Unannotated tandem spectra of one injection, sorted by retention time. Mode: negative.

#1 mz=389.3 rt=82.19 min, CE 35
**Strong (above 30% of base peak)** 371.3
**Medium (5-30%)** 343.2, 372.3, 373.4
**Weak (below 5%)** 227.3, 345.4, 369.3, 374.3

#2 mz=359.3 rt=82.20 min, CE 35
**Strong (above 30% of base peak)** 341.3
**Weak (below 5%)** 343.3

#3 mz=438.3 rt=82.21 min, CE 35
**Strong (above 30% of base peak)** 370.3, 391.9, 392.8, 401.9, 403.5, 419.3, 420.5, 421.2, 432.0
**Medium (5-30%)** 354.2

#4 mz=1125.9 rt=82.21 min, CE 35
**Strong (above 30% of base peak)** 1059.8, 1108.4
**Medium (5-30%)** 809.4, 1057.5

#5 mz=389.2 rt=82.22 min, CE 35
**Strong (above 30% of base peak)** 371.3
**Medium (5-30%)** 343.2, 372.3, 373.5
**Weak (below 5%)** 205.1, 325.0, 345.4, 353.4, 370.5

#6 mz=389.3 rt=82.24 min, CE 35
**Strong (above 30% of base peak)** 371.3
**Medium (5-30%)** 325.2, 372.3, 373.3
**Weak (below 5%)** 191.3, 343.2

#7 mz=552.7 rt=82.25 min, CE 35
**Strong (above 30% of base peak)** 203.9, 221.9, 456.2, 534.5
**Medium (5-30%)** 221.2, 457.2, 514.3, 515.3, 517.6, 552.9

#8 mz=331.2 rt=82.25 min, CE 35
**Strong (above 30% of base peak)** 313.3
**Medium (5-30%)** 285.1
**Weak (below 5%)** 268.1, 315.2

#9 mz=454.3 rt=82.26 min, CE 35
**Strong (above 30% of base peak)** 408.4
**Medium (5-30%)** 200.9, 407.4, 436.0
**Weak (below 5%)** 419.4

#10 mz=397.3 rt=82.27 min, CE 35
**Strong (above 30% of base peak)** 329.3, 335.3, 343.4, 379.1
**Medium (5-30%)** 207.0, 293.4, 301.4, 339.2, 353.2, 377.3

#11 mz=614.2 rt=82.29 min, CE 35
**Strong (above 30% of base peak)** 352.0, 479.3, 527.1, 539.6, 567.7, 568.5, 577.5, 581.6, 587.7, 595.8

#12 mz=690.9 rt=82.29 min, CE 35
**Strong (above 30% of base peak)** 576.5, 584.3, 654.6, 672.8, 681.7, 682.9
**Medium (5-30%)** 446.6, 477.0, 627.4, 644.7

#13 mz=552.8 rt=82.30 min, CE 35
**Strong (above 30% of base peak)** 221.8, 456.2, 457.1
**Medium (5-30%)** 203.9, 506.2, 507.2, 514.6, 516.1, 534.2, 535.3

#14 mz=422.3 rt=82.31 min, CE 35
**Strong (above 30% of base peak)** 357.9, 358.5, 404.5
**Medium (5-30%)** 326.4, 339.3, 340.4, 375.9, 378.8, 403.1, 419.4

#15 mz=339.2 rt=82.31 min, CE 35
**Strong (above 30% of base peak)** 321.4
**Medium (5-30%)** 268.3, 275.1, 285.0, 295.2, 323.4
**Weak (below 5%)** 183.2, 197.1, 271.3, 303.1

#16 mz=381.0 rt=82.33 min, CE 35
**Strong (above 30% of base peak)** 119.0, 169.0, 231.0, 363.3, 381.2
**Medium (5-30%)** 309.2, 331.2, 337.0, 352.3, 362.2

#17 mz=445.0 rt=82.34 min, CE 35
**Strong (above 30% of base peak)** 381.0

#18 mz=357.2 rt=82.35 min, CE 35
**Strong (above 30% of base peak)** 339.3
**Medium (5-30%)** 323.2, 341.4
**Weak (below 5%)** 229.2, 243.2, 257.2, 271.2, 285.2, 299.3, 313.3

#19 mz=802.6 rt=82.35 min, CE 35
**Strong (above 30% of base peak)** 742.6
**Medium (5-30%)** 458.3, 706.1, 743.6, 756.5, 759.1
**Weak (below 5%)** 728.8, 761.9, 784.8, 802.7

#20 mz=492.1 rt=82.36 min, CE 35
**Strong (above 30% of base peak)** 454.2, 455.3, 456.3
**Medium (5-30%)** 445.3, 446.2, 473.6, 474.5
**Weak (below 5%)** 267.1, 447.3, 491.8

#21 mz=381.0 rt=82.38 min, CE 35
**Strong (above 30% of base peak)** 119.0, 169.0, 231.1, 362.4, 363.6
**Medium (5-30%)** 255.1, 313.3, 333.6, 334.5, 361.2

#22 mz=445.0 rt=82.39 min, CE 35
**Strong (above 30% of base peak)** 381.0

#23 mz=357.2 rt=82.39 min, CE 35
**Strong (above 30% of base peak)** 339.3
**Medium (5-30%)** 271.3, 285.2, 323.3, 340.2, 341.4
**Weak (below 5%)** 229.1, 297.4, 299.3, 311.4

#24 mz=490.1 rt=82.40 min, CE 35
**Strong (above 30% of base peak)** 454.2, 456.4
**Medium (5-30%)** 445.6, 446.3, 455.3, 474.0
**Weak (below 5%)** 424.2, 447.0, 449.5, 468.8

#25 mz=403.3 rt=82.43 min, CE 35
**Strong (above 30% of base peak)** 341.3, 359.2, 387.3
**Medium (5-30%)** 361.3
**Weak (below 5%)** 273.2, 296.6, 310.4, 313.4, 315.2, 397.3

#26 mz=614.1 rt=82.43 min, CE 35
**Strong (above 30% of base peak)** 373.5, 486.4, 518.2, 567.3, 568.2, 569.0, 570.6, 578.5, 596.4
**Medium (5-30%)** 303.2

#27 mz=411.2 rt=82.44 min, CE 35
**Strong (above 30% of base peak)** 339.3, 357.2, 367.0, 375.0
**Medium (5-30%)** 349.5, 367.6, 392.8, 393.5, 395.3, 402.9

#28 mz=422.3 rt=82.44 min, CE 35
**Strong (above 30% of base peak)** 340.4, 358.4, 404.1
**Medium (5-30%)** 325.8, 326.5, 354.0, 357.3, 376.8, 377.7, 405.2

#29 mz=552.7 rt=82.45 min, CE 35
**Strong (above 30% of base peak)** 221.9, 456.2, 514.3
**Medium (5-30%)** 203.9, 219.9, 506.2, 507.3, 516.2, 527.9, 535.2

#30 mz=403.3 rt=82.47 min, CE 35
**Strong (above 30% of base peak)** 339.3, 357.2, 385.3
**Medium (5-30%)** 323.5, 359.0, 387.5
**Weak (below 5%)** 247.6, 314.8, 335.1, 367.3

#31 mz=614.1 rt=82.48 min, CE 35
**Strong (above 30% of base peak)** 281.9, 453.3, 513.1, 545.9, 568.0, 577.4, 578.2
**Medium (5-30%)** 477.0, 534.6, 595.7

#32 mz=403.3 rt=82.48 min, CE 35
**Strong (above 30% of base peak)** 341.3, 359.2, 387.3
**Medium (5-30%)** 388.2
**Weak (below 5%)** 301.2, 313.2, 351.5, 360.1, 361.1, 389.4

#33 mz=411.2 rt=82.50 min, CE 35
**Strong (above 30% of base peak)** 339.2, 357.4, 393.1, 395.4
**Medium (5-30%)** 323.3, 343.2, 347.3, 365.1, 367.1, 396.1

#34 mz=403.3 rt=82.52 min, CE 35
**Strong (above 30% of base peak)** 339.4, 357.2, 385.2
**Medium (5-30%)** 367.5, 369.5, 387.4
**Weak (below 5%)** 307.1, 343.2, 360.2, 371.0

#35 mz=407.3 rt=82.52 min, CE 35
**Strong (above 30% of base peak)** 389.5
**Medium (5-30%)** 343.3, 361.1
**Weak (below 5%)** 311.0, 329.4

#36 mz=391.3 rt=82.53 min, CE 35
**Strong (above 30% of base peak)** 345.3
**Medium (5-30%)** 327.4, 337.4, 373.3
**Weak (below 5%)** 259.0, 347.6, 355.1, 374.3

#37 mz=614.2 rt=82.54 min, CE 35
**Strong (above 30% of base peak)** 595.7, 596.6
**Medium (5-30%)** 423.1, 489.1, 497.7, 539.5, 548.5, 569.7, 570.7, 614.0

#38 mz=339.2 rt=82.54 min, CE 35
**Strong (above 30% of base peak)** 321.2
**Medium (5-30%)** 183.1, 295.3, 322.0, 323.4
**Weak (below 5%)** 197.1, 199.3, 275.4, 285.2, 293.4

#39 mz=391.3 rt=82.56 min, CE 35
**Strong (above 30% of base peak)** 345.2, 373.4
**Medium (5-30%)** 327.3, 337.3
**Weak (below 5%)** 137.1, 348.6, 355.3, 371.2

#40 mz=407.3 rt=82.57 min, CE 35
**Strong (above 30% of base peak)** 389.5
**Medium (5-30%)** 343.4, 361.1, 388.9
**Weak (below 5%)** 310.9, 329.5

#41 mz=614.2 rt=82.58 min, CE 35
**Strong (above 30% of base peak)** 346.1, 422.9, 567.7, 573.2, 585.9, 596.1, 597.1
**Medium (5-30%)** 310.1, 518.5, 551.1

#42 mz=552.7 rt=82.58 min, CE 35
**Strong (above 30% of base peak)** 221.9, 456.2, 534.6
**Medium (5-30%)** 203.9, 219.8, 258.1, 506.3, 509.6, 516.2, 517.1

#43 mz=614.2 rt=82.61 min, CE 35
**Strong (above 30% of base peak)** 390.3, 410.5, 515.9, 552.1, 568.3, 578.6, 595.5, 596.5
**Medium (5-30%)** 197.1, 605.6

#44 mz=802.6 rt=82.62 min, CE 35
**Strong (above 30% of base peak)** 742.7, 743.7
**Medium (5-30%)** 433.2, 503.3, 647.1, 726.5, 757.6, 793.6
**Weak (below 5%)** 718.3, 802.4

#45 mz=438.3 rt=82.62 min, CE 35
**Strong (above 30% of base peak)** 364.0, 411.7, 419.6, 420.5, 421.5
**Medium (5-30%)** 343.2, 349.4, 362.5, 422.5, 428.9

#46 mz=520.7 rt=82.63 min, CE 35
**Strong (above 30% of base peak)** 474.2, 484.1, 485.3, 502.5
**Medium (5-30%)** 266.6, 283.4, 457.1, 483.4, 503.4, 520.8

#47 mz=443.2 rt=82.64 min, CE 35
**Strong (above 30% of base peak)** 353.4, 387.3, 396.9
**Medium (5-30%)** 187.1, 381.4, 389.3, 397.6, 399.3, 407.4, 425.2

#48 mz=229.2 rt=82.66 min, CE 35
**Strong (above 30% of base peak)** 211.2
**Medium (5-30%)** 93.1, 143.1, 149.2, 151.0, 167.1, 171.2, 183.2, 209.1, 213.3

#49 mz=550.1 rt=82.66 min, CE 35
**Strong (above 30% of base peak)** 219.9, 454.3
**Medium (5-30%)** 201.8, 478.6, 506.3, 507.2, 512.2, 514.1
**Weak (below 5%)** 482.2, 503.0

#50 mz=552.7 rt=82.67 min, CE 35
**Strong (above 30% of base peak)** 222.0, 456.3
**Medium (5-30%)** 220.0, 457.3, 462.2, 506.5, 507.2, 534.3, 535.3, 553.1

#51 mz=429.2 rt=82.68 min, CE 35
**Strong (above 30% of base peak)** 307.3, 339.4, 341.4, 357.3, 382.9, 385.7, 401.5, 410.7, 413.2
**Medium (5-30%)** 355.4

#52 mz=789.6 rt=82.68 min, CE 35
**Strong (above 30% of base peak)** 343.7, 541.6, 561.1, 681.0, 742.8, 743.8, 766.4, 771.3, 775.5, 789.8

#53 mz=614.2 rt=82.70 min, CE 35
**Strong (above 30% of base peak)** 333.2, 372.2, 392.6, 545.2, 558.0, 568.6, 577.3, 578.0, 595.1, 596.8

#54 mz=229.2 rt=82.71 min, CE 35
**Strong (above 30% of base peak)** 183.2, 209.0, 211.2
**Medium (5-30%)** 75.0, 130.0, 143.0, 169.4, 171.1, 185.3, 212.9

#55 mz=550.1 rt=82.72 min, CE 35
**Strong (above 30% of base peak)** 202.0, 219.9, 454.2, 514.3
**Medium (5-30%)** 177.8, 472.8, 505.9, 531.7, 532.8, 534.9

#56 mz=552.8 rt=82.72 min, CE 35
**Strong (above 30% of base peak)** 221.9, 456.3, 516.1
**Medium (5-30%)** 203.7, 219.9, 367.1, 472.9, 506.2, 514.1, 543.9

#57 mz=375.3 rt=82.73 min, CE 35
**Strong (above 30% of base peak)** 357.3
**Medium (5-30%)** 271.4, 291.0, 306.9, 307.7, 329.1, 331.2, 343.4, 355.1
**Weak (below 5%)** 232.2

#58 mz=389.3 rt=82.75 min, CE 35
**Strong (above 30% of base peak)** 371.3
**Medium (5-30%)** 185.3, 343.3, 372.4, 373.3
**Weak (below 5%)** 191.0, 247.5, 342.7, 345.4, 355.5

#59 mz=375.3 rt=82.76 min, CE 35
**Strong (above 30% of base peak)** 355.0, 357.4
**Medium (5-30%)** 243.2, 253.2, 257.2, 303.2, 328.8, 331.0, 339.4, 343.3

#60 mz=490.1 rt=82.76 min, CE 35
**Strong (above 30% of base peak)** 454.2
**Medium (5-30%)** 443.5, 471.9
**Weak (below 5%)** 315.2, 442.5, 444.3, 447.2, 469.9, 473.0

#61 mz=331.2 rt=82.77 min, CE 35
**Strong (above 30% of base peak)** 313.3
**Medium (5-30%)** 285.2
**Weak (below 5%)** 268.3, 315.3

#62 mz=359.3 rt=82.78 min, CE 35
**Strong (above 30% of base peak)** 341.3
**Medium (5-30%)** 340.3, 343.4
**Weak (below 5%)** 313.2, 325.4, 342.2

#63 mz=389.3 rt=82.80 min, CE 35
**Strong (above 30% of base peak)** 371.3, 372.4
**Medium (5-30%)** 173.0, 191.0, 343.3, 353.3, 373.4
**Weak (below 5%)** 185.2, 281.0, 337.7

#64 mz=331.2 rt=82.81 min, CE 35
**Strong (above 30% of base peak)** 313.3
**Medium (5-30%)** 285.1
**Weak (below 5%)** 268.3, 287.2, 295.2, 315.3

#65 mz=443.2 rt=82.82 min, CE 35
**Strong (above 30% of base peak)** 387.4, 425.4
**Medium (5-30%)** 251.3, 257.2, 353.5, 389.2, 397.3, 399.4, 424.6, 436.6

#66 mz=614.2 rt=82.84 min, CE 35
**Strong (above 30% of base peak)** 534.6, 567.5, 568.3, 570.2, 573.8, 578.1, 595.2, 595.8, 597.3
**Medium (5-30%)** 259.2

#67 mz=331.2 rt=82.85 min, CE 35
**Strong (above 30% of base peak)** 313.3
**Weak (below 5%)** 268.1, 285.1, 295.1

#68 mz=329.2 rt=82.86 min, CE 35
**Strong (above 30% of base peak)** 311.3
**Medium (5-30%)** 199.1, 249.3, 285.3, 293.4, 295.4, 309.1
**Weak (below 5%)** 112.9, 182.9, 271.2

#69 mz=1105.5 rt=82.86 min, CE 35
**Strong (above 30% of base peak)** 975.0, 1086.0, 1088.0
**Medium (5-30%)** 728.5, 741.3, 855.6, 915.7, 975.9, 1101.3

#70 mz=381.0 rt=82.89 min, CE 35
**Strong (above 30% of base peak)** 341.1, 362.6
**Medium (5-30%)** 235.9, 313.1, 319.5, 336.7, 337.4, 361.3, 363.3, 365.1

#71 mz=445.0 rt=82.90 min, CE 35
**Strong (above 30% of base peak)** 381.1
**Weak (below 5%)** 388.4, 427.3

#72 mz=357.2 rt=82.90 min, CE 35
**Strong (above 30% of base peak)** 339.3
**Medium (5-30%)** 323.4, 341.4
**Weak (below 5%)** 201.2, 215.2, 229.2, 257.2, 271.4, 285.2, 313.2

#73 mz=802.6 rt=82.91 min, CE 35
**Strong (above 30% of base peak)** 742.6
**Medium (5-30%)** 802.8
**Weak (below 5%)** 471.2, 472.2, 487.6, 756.6, 774.4, 777.2, 784.0, 800.6

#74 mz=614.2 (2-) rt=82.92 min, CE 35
**Strong (above 30% of base peak)** 329.4, 346.3, 347.5, 546.4, 567.3, 568.2, 578.4, 595.2, 596.1, 605.5

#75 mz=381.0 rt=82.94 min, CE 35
**Strong (above 30% of base peak)** 119.0, 169.0, 313.0, 362.3, 363.3
**Medium (5-30%)** 315.8, 337.3, 339.4, 361.1, 364.1

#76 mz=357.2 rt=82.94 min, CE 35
**Strong (above 30% of base peak)** 339.3
**Medium (5-30%)** 323.3, 341.4
**Weak (below 5%)** 215.0, 229.2, 243.3, 257.1, 271.2, 283.3, 299.4

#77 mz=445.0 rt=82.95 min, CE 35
**Strong (above 30% of base peak)** 381.1
**Weak (below 5%)** 400.7

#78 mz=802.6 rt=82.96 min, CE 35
**Strong (above 30% of base peak)** 742.5
**Medium (5-30%)** 652.7, 734.3, 756.4, 782.9, 793.5
**Weak (below 5%)** 279.6, 502.5, 761.3, 802.6

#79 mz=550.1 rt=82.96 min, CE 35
**Strong (above 30% of base peak)** 221.8, 456.3
**Medium (5-30%)** 203.9, 378.2, 480.7, 506.2, 508.2, 514.0, 516.4, 533.8

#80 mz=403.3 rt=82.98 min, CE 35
**Strong (above 30% of base peak)** 341.3, 359.2, 387.3
**Medium (5-30%)** 369.1
**Weak (below 5%)** 289.2, 301.1, 303.1, 361.8, 377.0, 389.3

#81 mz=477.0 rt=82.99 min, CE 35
**Strong (above 30% of base peak)** 393.0, 413.1
**Medium (5-30%)** 433.0, 459.0
**Weak (below 5%)** 430.7, 431.6, 459.8, 461.6, 477.0

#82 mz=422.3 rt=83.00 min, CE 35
**Strong (above 30% of base peak)** 326.3, 340.4, 358.4, 375.9, 404.3
**Medium (5-30%)** 256.3, 296.9, 378.0, 378.7, 405.4

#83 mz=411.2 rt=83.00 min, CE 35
**Strong (above 30% of base peak)** 339.4, 367.3, 392.5, 393.2
**Medium (5-30%)** 261.4, 321.6, 343.4, 369.0, 375.3, 395.3

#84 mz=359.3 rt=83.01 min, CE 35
**Strong (above 30% of base peak)** 341.3
**Medium (5-30%)** 343.4
**Weak (below 5%)** 323.9, 325.3, 340.2, 342.7

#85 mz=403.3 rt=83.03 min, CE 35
**Strong (above 30% of base peak)** 339.4, 357.2
**Medium (5-30%)** 311.3, 323.5, 345.3, 384.9, 385.6, 387.4
**Weak (below 5%)** 301.0, 359.1

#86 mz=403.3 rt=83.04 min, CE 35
**Strong (above 30% of base peak)** 341.4, 359.3, 387.4
**Weak (below 5%)** 257.2, 327.4, 388.2

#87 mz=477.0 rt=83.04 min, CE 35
**Strong (above 30% of base peak)** 393.2, 413.2
**Medium (5-30%)** 458.5, 459.4
**Weak (below 5%)** 422.5, 430.3, 433.2, 461.5

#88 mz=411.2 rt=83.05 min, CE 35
**Strong (above 30% of base peak)** 339.3, 357.3, 367.3
**Medium (5-30%)** 353.2, 365.1, 390.5, 392.5, 393.5, 394.2, 395.4

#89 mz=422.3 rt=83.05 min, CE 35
**Strong (above 30% of base peak)** 326.2, 358.4
**Medium (5-30%)** 340.2, 376.1, 377.0, 384.2, 386.2, 404.4, 405.1, 407.3

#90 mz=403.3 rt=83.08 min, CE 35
**Strong (above 30% of base peak)** 339.4, 357.2, 385.2
**Medium (5-30%)** 323.3, 358.9, 387.4
**Weak (below 5%)** 319.4, 326.8, 367.6, 384.2

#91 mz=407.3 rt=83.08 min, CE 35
**Strong (above 30% of base peak)** 389.3
**Medium (5-30%)** 343.4, 361.3
**Weak (below 5%)** 310.8, 325.4, 329.4

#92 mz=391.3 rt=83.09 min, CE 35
**Strong (above 30% of base peak)** 345.2, 373.4
**Medium (5-30%)** 327.4, 337.2, 374.3
**Weak (below 5%)** 149.1, 291.6, 329.1, 347.3, 367.7

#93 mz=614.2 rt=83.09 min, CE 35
**Strong (above 30% of base peak)** 334.1, 363.2, 449.4, 475.0, 520.1, 552.3, 568.1, 570.0, 595.5, 596.3

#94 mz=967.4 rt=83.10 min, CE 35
**Strong (above 30% of base peak)** 879.6, 897.8, 944.3
**Medium (5-30%)** 807.2, 899.2

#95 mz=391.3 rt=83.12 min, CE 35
**Strong (above 30% of base peak)** 345.2
**Medium (5-30%)** 327.3, 337.2, 373.3
**Weak (below 5%)** 211.0, 283.4, 310.3, 347.5, 375.3

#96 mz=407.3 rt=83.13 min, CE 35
**Strong (above 30% of base peak)** 389.4
**Medium (5-30%)** 343.4
**Weak (below 5%)** 311.0, 329.4, 361.0

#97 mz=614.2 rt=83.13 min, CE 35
**Strong (above 30% of base peak)** 568.2, 569.1, 570.1, 596.2, 613.9
**Medium (5-30%)** 265.2, 471.3, 534.3, 545.3, 597.0

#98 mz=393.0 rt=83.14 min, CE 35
**Strong (above 30% of base peak)** 243.1, 346.3
**Medium (5-30%)** 328.1, 337.3, 345.3, 347.3, 349.0, 357.2, 374.3, 375.2

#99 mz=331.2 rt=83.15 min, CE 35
**Strong (above 30% of base peak)** 313.3
**Medium (5-30%)** 285.1

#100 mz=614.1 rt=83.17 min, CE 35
**Strong (above 30% of base peak)** 403.9, 550.3, 568.2, 596.8, 606.2
**Medium (5-30%)** 343.3, 417.0, 425.1, 553.4, 595.0

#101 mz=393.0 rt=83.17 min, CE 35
**Strong (above 30% of base peak)** 243.0, 346.3
**Medium (5-30%)** 324.0, 328.4, 342.7, 347.1, 349.1, 357.8, 374.3, 375.0

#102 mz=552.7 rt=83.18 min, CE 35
**Strong (above 30% of base peak)** 221.8, 456.3, 508.4
**Medium (5-30%)** 203.9, 455.7, 481.3, 506.4, 514.4, 516.3, 534.2

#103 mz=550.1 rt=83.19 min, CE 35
**Strong (above 30% of base peak)** 221.9, 456.4
**Medium (5-30%)** 203.8, 455.3, 506.1, 507.1, 514.1, 516.2, 534.6, 537.4

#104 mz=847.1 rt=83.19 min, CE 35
**Strong (above 30% of base peak)** 498.2, 514.3, 516.2, 750.8, 808.4, 829.4, 837.7
**Medium (5-30%)** 662.9, 749.7, 810.5

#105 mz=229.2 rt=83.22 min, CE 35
**Strong (above 30% of base peak)** 185.2, 211.0
**Medium (5-30%)** 171.1, 183.1, 209.1, 213.3
**Weak (below 5%)** 99.1, 124.9, 200.2

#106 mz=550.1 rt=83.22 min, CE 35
**Strong (above 30% of base peak)** 219.9, 454.3
**Medium (5-30%)** 202.0, 251.0, 476.6, 492.2, 504.3, 514.2, 531.6, 532.7

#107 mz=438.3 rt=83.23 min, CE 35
**Strong (above 30% of base peak)** 375.0, 391.7, 394.3, 395.2, 420.0
**Medium (5-30%)** 331.3, 353.1, 370.3, 379.8, 421.4

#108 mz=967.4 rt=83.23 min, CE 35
**Strong (above 30% of base peak)** 906.0, 958.6, 967.6
**Medium (5-30%)** 907.4, 908.8, 915.7, 944.9, 949.4, 951.8, 960.6

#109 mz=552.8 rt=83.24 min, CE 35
**Strong (above 30% of base peak)** 221.9, 456.3, 516.2
**Medium (5-30%)** 326.5, 457.3, 506.4, 507.4, 508.4, 514.2, 534.2

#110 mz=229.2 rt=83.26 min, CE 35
**Strong (above 30% of base peak)** 183.1, 211.2
**Medium (5-30%)** 82.8, 145.0, 167.0, 169.1, 185.1, 201.2, 209.1, 213.0

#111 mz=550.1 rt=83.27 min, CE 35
**Strong (above 30% of base peak)** 219.9, 454.3, 514.1
**Medium (5-30%)** 199.9, 201.8, 505.6, 506.4, 507.9, 531.6, 535.1

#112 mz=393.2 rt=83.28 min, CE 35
**Strong (above 30% of base peak)** 243.1
**Medium (5-30%)** 324.0, 324.9, 329.5, 343.2, 347.3, 349.3, 357.4, 374.8, 375.8

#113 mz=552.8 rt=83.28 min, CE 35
**Strong (above 30% of base peak)** 203.9, 221.9, 456.2, 507.3, 516.0
**Medium (5-30%)** 219.9, 508.2, 514.2, 535.1, 537.8

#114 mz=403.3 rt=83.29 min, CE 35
**Strong (above 30% of base peak)** 340.3, 358.2
**Medium (5-30%)** 336.1, 341.5, 386.2, 388.3
**Weak (below 5%)** 261.1, 299.0, 360.3, 386.8

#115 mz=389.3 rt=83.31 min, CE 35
**Strong (above 30% of base peak)** 371.3
**Medium (5-30%)** 343.2, 372.4, 373.4
**Weak (below 5%)** 173.1, 353.3

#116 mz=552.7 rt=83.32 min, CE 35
**Strong (above 30% of base peak)** 221.9, 456.2, 506.7
**Medium (5-30%)** 203.9, 457.2, 469.0, 508.4, 515.9, 535.2, 552.8

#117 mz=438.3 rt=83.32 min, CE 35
**Strong (above 30% of base peak)** 393.0, 419.5, 420.2, 421.1, 421.7
**Medium (5-30%)** 267.3, 354.4, 376.6, 391.7, 402.4

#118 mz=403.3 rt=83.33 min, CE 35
**Strong (above 30% of base peak)** 340.4, 358.3
**Medium (5-30%)** 229.3, 339.7, 360.1, 368.0, 385.2, 386.3, 387.1, 388.4

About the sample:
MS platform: LTQ-FT (Thermo Fisher Scientific)
Run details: a blank or control run
Data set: LC-MS analysis of parsley
Accession: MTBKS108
